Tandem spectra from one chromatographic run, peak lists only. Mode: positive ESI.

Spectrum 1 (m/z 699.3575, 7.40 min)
```text
[128.951] 2
[158.966] 3
[226.949] 6
[264.925] 2
[644.012] 2
[644.714] 2
[699.362] 100
```

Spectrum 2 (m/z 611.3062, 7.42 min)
```text
[128.952] 1
[200.952] 3
[216.922] 2
[226.945] 1
[336.927] 1
[608.378] 1
[611.308] 100
```

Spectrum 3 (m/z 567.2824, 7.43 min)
```text
[90.976] 1
[226.948] 3
[227.204] 1
[567.282] 100
```

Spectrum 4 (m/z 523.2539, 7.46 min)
```text
[243.133] 2
[523.254] 100
```

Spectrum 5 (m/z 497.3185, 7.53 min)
```text
[90.977] 6
[128.955] 4
[158.961] 7
[226.951] 4
[497.320] 100
```

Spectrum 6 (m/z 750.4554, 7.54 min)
```text
[90.976] 2
[101.061] 2
[158.961] 2
[216.923] 3
[226.952] 6
[307.260] 3
[410.865] 2
[684.914] 3
[747.448] 2
[750.455] 100
```

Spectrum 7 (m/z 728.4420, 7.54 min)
```text
[200.951] 3
[216.924] 2
[226.950] 3
[307.258] 4
[336.920] 2
[640.715] 2
[662.410] 2
[692.918] 2
[725.105] 2
[728.440] 100
```

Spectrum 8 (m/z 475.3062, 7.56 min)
```text
[128.956] 4
[200.951] 4
[473.346] 3
[475.307] 100
```

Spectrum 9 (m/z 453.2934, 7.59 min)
```text
[453.293] 100
[453.792] 55
```

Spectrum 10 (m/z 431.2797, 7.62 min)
```text
[90.978] 50
[158.963] 45
[431.279] 100
```

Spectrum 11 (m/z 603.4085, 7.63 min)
```text
[200.951] 1
[283.263] 2
[600.417] 10
[601.420] 4
[603.408] 100
```

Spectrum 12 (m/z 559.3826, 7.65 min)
```text
[216.919] 2
[226.954] 3
[556.390] 15
[557.390] 4
[559.382] 100
```

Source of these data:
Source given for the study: Marine Sediment
MS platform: impact
Material: marine reef sediment
Method: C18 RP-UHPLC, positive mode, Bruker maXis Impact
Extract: 50% methanol
Title: SEED Sediment Samples Dec 2018
Accession: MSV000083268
